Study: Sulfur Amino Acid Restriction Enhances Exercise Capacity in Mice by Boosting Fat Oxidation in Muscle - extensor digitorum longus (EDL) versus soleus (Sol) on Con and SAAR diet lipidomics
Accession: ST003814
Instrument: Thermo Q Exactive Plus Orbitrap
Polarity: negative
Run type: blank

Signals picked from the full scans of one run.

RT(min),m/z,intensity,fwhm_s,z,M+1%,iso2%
14.75,760.295,2.7e4,19,-,-,-
14.75,468.282,2.6e4,31,-,-,-
14.75,297.135,2.1e4,21,-,-,-
14.75,747.263,2.0e4,31,-,-,-
14.75,257.176,2.0e4,9,-,-,-
14.75,285.098,1.8e4,14,-,-,-
14.78,841.579,3.2e4,20,-,-,-
14.78,263.940,3.0e4,37,-,-,-
14.78,283.418,3.0e4,34,-,-,-
14.78,763.276,2.5e4,33,-,-,-
14.78,343.140,2.3e4,73,-,-,-
14.78,956.849,2.1e4,60,-,-,-
14.78,267.934,2.0e4,6,-,-,-
14.78,579.536,1.7e4,11,-,-,-
14.80,665.356,2.1e4,11,-,-,-
14.82,674.549,5.4e4,13,1,46,-
14.82,259.921,2.4e4,23,-,-,-
14.82,269.103,2.4e4,20,-,-,-
14.82,701.334,2.1e4,16,-,-,-
14.82,755.672,1.9e4,14,-,-,-
14.85,671.575,5.2e4,9,-,-,-
14.85,401.130,4.7e4,171,-,-,-
14.85,771.536,3.0e4,10,-,-,-
14.85,424.424,2.6e4,34,-,-,-
14.85,495.442,2.5e4,23,-,-,-
14.85,276.932,2.5e4,19,-,-,-
14.85,341.924,2.4e4,53,-,-,-
14.85,647.529,2.0e4,7,-,-,-
14.87,435.346,2.8e4,6,-,-,-
14.87,721.646,2.6e4,11,-,-,-
14.89,723.330,5.6e4,11,1,40,-
14.89,841.596,2.7e4,17,-,-,-
14.89,212.911,2.6e4,97,-,-,-
14.89,299.114,2.3e4,19,-,-,-
14.89,696.311,2.3e4,7,-,-,-
14.89,761.917,2.3e4,7,-,-,-
14.89,863.598,2.3e4,34,-,-,-
14.89,200.859,1.9e4,11,-,-,-
14.92,802.670,4.9e4,11,-,-,-
14.92,799.692,4.3e4,11,-,-,-
14.92,283.119,2.9e4,27,-,-,-
14.92,691.661,2.6e4,13,-,-,-
14.94,379.358,2.6e4,21,-,-,-
14.94,776.649,2.6e4,14,-,-,-
14.94,251.129,2.3e4,14,-,-,-
14.94,387.203,2.3e4,66,-,-,-
14.94,887.618,2.3e4,19,-,-,-
14.94,444.910,2.0e4,7,-,-,-
14.97,331.177,2.3e4,40,-,-,-
14.97,770.656,1.8e4,13,-,-,-
14.99,234.872,3.3e4,136,-,-,-
14.99,914.330,3.1e4,30,-,-,-
14.99,388.156,3.0e4,31,-,-,-
14.99,271.155,2.9e4,11,-,-,-
14.99,707.657,2.6e4,14,-,-,-
14.99,383.317,2.3e4,13,-,-,-
14.99,383.353,2.1e4,27,-,-,-
15.01,703.598,3.6e4,21,1,57,-
15.01,302.939,3.3e4,148,-,-,-
15.01,282.953,2.6e4,77,-,-,-
15.01,225.113,2.4e4,14,-,-,-
15.01,800.696,2.4e4,9,-,-,-
15.04,697.528,2.7e4,9,-,-,-
15.04,409.405,2.5e4,10,-,-,-
15.04,797.383,2.2e4,24,-,-,-
15.04,344.986,2.1e4,26,-,-,-
15.04,257.176,2.0e4,14,-,-,-
15.06,700.564,3.1e4,11,-,-,-
15.06,827.591,3.0e4,7,-,-,-
15.06,725.641,2.8e4,57,-,-,-
15.06,761.931,2.7e4,7,-,-,-
15.06,341.223,2.5e4,66,-,-,-
15.06,455.166,1.8e4,9,-,-,-
15.08,473.400,4.3e4,11,-,-,-
15.08,917.302,2.4e4,16,-,-,-
15.08,270.252,1.9e4,9,-,-,-
15.11,285.134,3.3e4,111,-,-,-
15.11,791.761,3.2e4,10,-,-,-
15.11,287.150,2.6e4,16,-,-,-
15.11,663.969,2.5e4,24,-,-,-
15.11,648.533,2.3e4,27,-,-,-
15.11,212.006,2.2e4,16,-,-,-
15.11,553.280,2.2e4,9,-,-,-
15.11,301.202,2.2e4,21,-,-,-
15.11,270.216,2.1e4,14,-,-,-
15.11,343.140,2.0e4,17,-,-,-
15.13,649.514,5.4e4,13,-,-,-
15.13,819.312,3.2e4,10,-,-,-
15.13,847.698,2.7e4,7,-,-,-
15.13,464.287,2.5e4,16,-,-,-
15.13,313.130,2.2e4,24,-,-,-
15.16,675.535,4.5e4,11,-,-,-
15.16,697.589,4.1e4,14,-,-,-
15.16,314.928,3.9e4,130,-,-,-
15.16,819.793,3.0e4,6,1,83,-
15.16,861.712,2.7e4,7,-,-,-
15.16,371.171,2.6e4,10,-,-,-
15.16,703.661,2.6e4,9,-,-,-
15.16,207.103,2.3e4,41,-,-,-
15.16,339.145,1.9e4,20,-,-,-
15.18,489.191,2.4e4,57,-,-,-
15.18,380.906,2.3e4,16,-,-,-
15.18,773.639,2.1e4,23,-,-,-
15.18,318.877,1.8e4,11,-,-,-
15.20,403.264,2.7e4,21,-,-,-
15.20,312.299,2.4e4,17,-,-,-
15.20,786.302,2.2e4,41,-,-,-
15.20,692.960,2.1e4,16,-,-,-
15.23,509.457,3.4e4,21,-,-,-
15.23,645.557,3.4e4,31,-,-,-
15.23,977.797,2.7e4,23,-,-,-
15.23,468.282,2.6e4,24,-,-,-
15.23,301.166,2.2e4,51,-,-,-
15.25,263.940,3.1e4,19,-,-,-
15.25,503.206,2.8e4,11,-,-,-
15.25,665.967,2.7e4,16,-,-,-
15.27,467.411,5.3e4,43,-,-,-
15.27,761.703,3.1e4,27,-,-,-
15.27,761.592,2.9e4,16,3,94,-
15.27,476.338,2.9e4,100,-,-,-
15.27,231.124,2.3e4,37,-,-,-
15.30,696.615,5.7e4,9,-,-,-
15.30,667.517,4.8e4,17,-,-,-
15.30,677.646,4.4e4,19,-,-,-
15.30,394.175,2.6e4,26,-,-,-
15.30,675.990,2.5e4,11,-,-,-
15.30,327.191,2.5e4,21,-,-,-
15.30,455.166,2.4e4,14,-,-,-
15.30,222.932,2.2e4,21,-,-,-
15.30,245.984,2.2e4,30,-,-,-
15.30,299.114,2.0e4,14,-,-,-
15.30,750.517,1.9e4,10,-,-,-
15.32,419.240,4.0e4,196,-,-,-
15.32,706.959,3.1e4,145,-,-,-
15.32,343.176,2.4e4,11,-,-,-
15.32,537.489,2.3e4,7,-,-,-
15.35,463.346,3.7e4,9,-,-,-
15.35,530.197,3.5e4,7,-,-,-
15.35,701.334,2.7e4,10,-,-,-
15.35,758.956,2.7e4,26,-,-,-
15.35,967.763,2.6e4,13,-,-,-
15.35,371.208,1.9e4,17,-,-,-
15.37,528.200,3.3e4,6,-,-,-
15.37,461.312,2.8e4,14,-,-,-
15.37,863.598,2.4e4,13,-,-,-
15.37,204.940,2.3e4,14,-,-,-
15.39,313.130,3.0e4,23,-,-,-
15.39,923.633,2.8e4,14,-,-,-
15.39,382.971,2.8e4,86,-,-,-
15.42,994.794,2.3e4,54,-,-,-
15.42,353.216,2.2e4,11,-,-,-
15.44,621.474,5.2e4,14,-,-,-
15.44,797.383,2.2e4,27,-,-,-
15.44,719.345,2.1e4,20,-,-,-
15.46,276.932,2.9e4,26,-,-,-
15.46,611.489,2.7e4,13,-,-,-
15.46,357.156,2.6e4,33,-,-,-
15.46,849.520,2.6e4,16,-,-,-
15.46,791.714,1.9e4,13,-,-,-
15.49,403.197,2.5e4,66,-,-,-
15.49,343.140,2.4e4,24,-,-,-
15.49,817.569,2.3e4,24,-,-,-
15.51,766.614,4.4e4,213,-,-,-
15.51,220.936,3.9e4,228,-,-,-
15.51,211.098,2.9e4,23,-,-,-
15.51,289.129,2.7e4,21,-,-,-
15.51,647.636,2.6e4,17,-,-,-
15.51,439.379,2.3e4,20,-,-,-
15.51,696.636,2.1e4,7,-,-,-
15.54,283.119,3.6e4,43,-,-,-
15.54,781.588,2.9e4,83,-,-,-
15.54,769.351,2.6e4,16,-,-,-
15.54,257.176,2.6e4,13,-,-,-
15.54,887.619,2.0e4,11,-,-,-
15.56,763.715,4.1e4,17,1,67,-
15.56,760.295,3.4e4,13,-,-,-
15.56,950.768,3.3e4,71,-,-,-
15.56,736.215,2.8e4,21,-,-,-
15.56,327.145,2.6e4,157,-,-,-
15.56,287.150,2.4e4,11,-,-,-
15.56,347.171,2.3e4,16,-,-,-
15.56,489.191,1.9e4,9,-,-,-
15.58,855.618,3.1e4,27,-,-,-
15.58,864.450,2.7e4,11,-,-,-
15.58,734.938,2.6e4,29,-,-,-
15.58,217.108,2.1e4,7,-,-,-
15.58,318.877,2.1e4,11,-,-,-
15.61,609.558,3.1e4,7,-,-,-
15.61,910.272,2.7e4,9,-,-,-
15.61,258.909,2.4e4,13,-,-,-
15.63,463.377,4.5e4,18,-,-,-
15.63,681.532,4.3e4,35,-,-,-
15.63,819.650,3.2e4,36,-,-,-
15.63,553.281,2.9e4,23,-,-,-
15.63,389.182,2.8e4,135,-,-,-
15.65,685.590,4.2e4,10,-,-,-
15.65,830.700,3.6e4,7,-,-,-
15.65,814.602,3.2e4,40,-,-,-
15.65,255.124,2.8e4,37,-,-,-
15.65,271.192,2.3e4,19,-,-,-
15.68,341.161,3.1e4,118,-,-,-
15.68,982.774,2.6e4,48,-,-,-
15.68,242.961,2.1e4,54,-,-,-
15.70,708.626,5.0e4,14,-,-,-
15.70,827.725,4.8e4,17,1,66,-
15.70,295.155,3.3e4,10,-,-,-
15.70,749.703,2.4e4,14,-,-,-
15.73,724.341,4.2e4,14,-,-,-
15.73,702.518,4.0e4,38,-,-,-
15.73,339.928,4.0e4,130,-,-,-
15.73,277.145,3.4e4,155,-,-,-
15.73,260.917,2.9e4,97,-,-,-
15.73,721.646,2.8e4,13,-,-,-
15.73,384.931,2.7e4,61,-,-,-
15.73,299.114,2.7e4,26,-,-,-
15.73,245.984,2.5e4,20,-,-,-
15.73,548.016,2.5e4,16,-,-,-
15.75,325.166,3.7e4,127,-,-,-
15.75,369.301,3.2e4,119,-,-,-
15.75,243.087,3.1e4,194,-,-,-
15.75,825.414,2.8e4,26,-,-,-
15.75,777.621,2.7e4,17,-,-,-
15.75,821.656,2.4e4,14,-,-,-
15.75,269.103,2.3e4,20,-,-,-
15.75,283.155,2.3e4,11,-,-,-
15.77,805.613,3.8e4,10,-,-,-
15.77,647.574,2.9e4,23,-,-,-
15.77,209.155,2.4e4,14,-,-,-
15.77,217.850,2.2e4,8,-,-,-
15.80,974.815,5.0e4,13,1,73,-
15.80,316.880,4.3e4,226,-,-,-
15.80,286.036,3.0e4,124,-,-,-
15.80,686.569,2.8e4,9,-,-,-
15.80,240.005,2.6e4,16,-,-,-
15.80,231.124,2.5e4,34,-,-,-
15.82,283.416,3.3e4,55,-,-,-
15.82,255.362,3.0e4,40,-,-,-
15.82,243.899,2.9e4,35,-,-,-
15.82,382.971,2.8e4,26,-,-,-
15.82,277.181,2.5e4,13,-,-,-
15.84,703.514,2.8e4,11,-,-,-
15.84,665.967,2.8e4,28,-,-,-
15.84,301.202,2.3e4,16,-,-,-
15.87,750.618,3.0e4,13,-,-,-
15.87,688.967,3.0e4,20,-,-,-
15.87,271.155,2.3e4,21,-,-,-
15.89,934.565,4.6e4,7,-,-,-
15.89,353.216,3.5e4,18,-,-,-
15.89,990.501,3.0e4,6,-,-,-
15.89,397.332,3.0e4,68,-,-,-
15.89,734.944,2.7e4,13,-,-,-
15.91,551.338,4.7e4,47,-,-,-
15.91,355.112,2.8e4,73,-,-,-
15.91,267.144,2.8e4,18,-,-,-
15.91,269.140,2.6e4,157,-,-,-
15.91,803.751,2.5e4,17,-,-,-
15.94,851.536,5.5e4,27,-,-,-
15.94,582.369,3.7e4,130,-,-,-
15.94,662.970,3.3e4,6,-,-,-
15.94,745.706,3.2e4,7,-,-,-
15.94,257.925,2.8e4,167,-,-,-
15.94,403.265,2.7e4,7,-,-,-
15.94,903.759,2.5e4,6,-,-,-
15.96,819.792,5.5e4,11,1,57,-
15.96,713.621,5.3e4,10,-,-,-
15.96,677.545,5.1e4,11,-,-,-
15.96,875.730,4.4e4,11,-,-,-
15.96,363.252,4.1e4,220,-,-,-
15.96,255.088,3.6e4,103,-,-,-
15.96,387.203,3.5e4,37,-,-,-
15.96,468.306,2.9e4,33,-,-,-
15.96,404.105,2.8e4,155,-,-,-
15.96,503.206,2.3e4,13,-,-,-
15.98,847.823,5.1e4,13,1,67,-
15.98,495.442,4.2e4,67,-,-,-
15.98,519.149,3.7e4,141,-,-,-
15.98,781.587,3.5e4,31,-,-,-
15.98,340.330,2.2e4,21,-,-,-
16.01,719.692,3.9e4,9,-,-,-
16.01,685.591,3.8e4,6,-,-,-
16.01,283.415,3.0e4,17,-,-,-
16.01,665.356,3.0e4,72,-,-,-
16.01,255.362,2.9e4,17,-,-,-
16.01,341.206,2.9e4,11,-,-,-
16.01,201.077,2.9e4,20,-,-,-
16.01,760.285,2.8e4,17,-,-,-
16.01,763.266,2.7e4,17,-,-,-
16.01,381.231,2.3e4,10,-,-,-
16.03,738.660,4.3e4,10,-,-,-
16.03,613.505,3.4e4,16,-,-,-
16.03,797.383,2.8e4,10,-,-,-
16.03,341.966,2.8e4,14,-,-,-
16.03,259.921,2.6e4,23,-,-,-
16.06,213.077,4.0e4,83,-,-,-
16.06,775.645,3.5e4,20,-,-,-
16.06,761.592,3.0e4,9,-,-,-
16.06,418.902,2.9e4,18,-,-,-
16.06,259.082,2.5e4,10,-,-,-
16.06,312.299,2.2e4,14,-,-,-
16.08,301.166,3.1e4,38,-,-,-
16.08,777.619,2.5e4,9,-,-,-
16.10,651.521,5.7e4,20,1,56,-
16.10,403.197,2.9e4,17,-,-,-
16.10,675.990,2.8e4,13,-,-,-
16.10,423.421,2.5e4,23,-,-,-
16.10,548.016,2.1e4,9,-,-,-
16.13,977.887,3.1e4,7,-,-,-
16.13,825.414,3.0e4,18,-,-,-
16.13,331.176,2.4e4,17,-,-,-
16.13,422.928,2.4e4,16,-,-,-
16.15,297.171,2.6e4,18,-,-,-
16.22,639.521,5.8e4,16,-,-,-
16.22,479.483,4.2e4,20,-,-,-
16.22,693.652,3.3e4,9,-,-,-
16.22,950.768,2.8e4,16,-,-,-
16.22,263.940,2.6e4,13,-,-,-
16.25,709.564,4.1e4,16,-,-,-
16.25,835.507,3.1e4,20,-,-,-
16.27,649.589,5.1e4,34,1,51,-
16.27,863.600,2.9e4,18,-,-,-
16.27,289.129,2.9e4,8,-,-,-
16.27,213.113,2.8e4,61,-,-,-
16.27,686.569,2.7e4,21,-,-,-
16.27,287.150,2.4e4,20,-,-,-
16.29,951.886,5.8e4,18,1,92,-
16.29,781.610,5.4e4,8,-,-,-
16.29,825.599,5.4e4,11,-,-,-
16.29,826.606,5.0e4,6,-,-,-
16.29,782.613,4.8e4,6,-,-,-
16.29,637.589,4.5e4,8,-,-,-
16.29,805.766,3.6e4,41,-,-,-
16.29,343.140,3.1e4,14,-,-,-
16.29,323.190,3.1e4,107,-,-,-
16.29,940.854,2.7e4,21,-,-,-
16.29,439.379,2.6e4,14,-,-,-
16.32,994.805,5.4e4,20,-,-,-
16.32,933.770,4.2e4,11,-,-,-
16.32,508.518,4.1e4,37,-,-,-
16.32,468.282,3.5e4,62,-,-,-
16.32,234.158,2.9e4,71,-,-,-
16.32,295.155,2.6e4,11,-,-,-
16.34,255.124,3.9e4,23,-,-,-
16.34,213.077,3.3e4,59,-,-,-
16.34,269.140,3.3e4,23,-,-,-
16.34,814.601,3.1e4,34,-,-,-
16.34,415.197,3.1e4,18,-,-,-
16.34,302.939,3.0e4,23,-,-,-
16.36,757.646,3.7e4,47,-,-,-
16.36,553.281,3.3e4,41,-,-,-
16.36,760.304,3.2e4,6,-,-,-
16.36,736.226,3.1e4,14,-,-,-
16.39,253.827,3.3e4,34,-,-,-
16.39,977.797,3.3e4,17,-,-,-
16.39,217.108,2.8e4,21,-,-,-
16.39,267.144,2.7e4,7,-,-,-
16.39,383.317,2.3e4,10,-,-,-
16.46,752.369,4.3e4,28,-,-,-
16.46,494.502,3.7e4,18,-,-,-
16.46,763.281,3.2e4,14,-,-,-
16.46,826.637,2.9e4,13,-,-,-
16.48,683.597,3.7e4,21,-,-,-
16.48,257.925,3.1e4,9,-,-,-
16.48,509.457,3.0e4,27,-,-,-
16.48,211.098,2.8e4,21,-,-,-
16.51,754.658,5.3e4,16,1,55,-
16.51,548.016,3.5e4,11,-,-,-
16.51,411.348,2.9e4,21,-,-,-
16.53,220.936,3.8e4,13,-,-,-
16.53,719.345,2.9e4,18,-,-,-
16.53,382.971,2.8e4,18,-,-,-
16.55,301.145,3.7e4,142,-,-,-
16.55,331.176,3.0e4,10,-,-,-
16.58,338.240,3.8e4,64,-,-,-
16.58,299.114,3.1e4,20,-,-,-
16.58,756.561,3.0e4,24,-,-,-
16.58,751.693,2.8e4,45,-,-,-
16.58,423.112,2.8e4,13,-,-,-
16.58,343.176,2.8e4,11,-,-,-
16.58,691.963,2.7e4,16,-,-,-
16.60,699.478,4.6e4,69,-,-,-
16.60,758.962,3.3e4,7,-,-,-
16.60,310.177,2.9e4,8,-,-,-
16.62,255.103,4.5e4,101,-,-,-
16.62,404.105,3.3e4,21,-,-,-
16.62,821.648,3.3e4,18,-,-,-
16.62,688.967,3.2e4,20,-,-,-
16.62,661.917,3.1e4,14,-,-,-
16.62,381.231,3.0e4,31,-,-,-
16.62,357.156,2.9e4,41,-,-,-
16.65,990.628,5.4e4,10,-,-,-
16.65,641.537,4.2e4,11,-,-,-
16.65,403.264,3.2e4,16,-,-,-
16.65,451.452,3.0e4,23,-,-,-
16.65,295.155,2.8e4,23,-,-,-
16.65,277.181,2.5e4,8,-,-,-
16.67,789.629,4.0e4,8,-,-,-
16.67,223.134,3.5e4,55,-,-,-
16.69,283.111,4.7e4,64,-,-,-
16.69,379.083,4.4e4,170,-,-,-
16.69,591.575,3.5e4,18,-,-,-
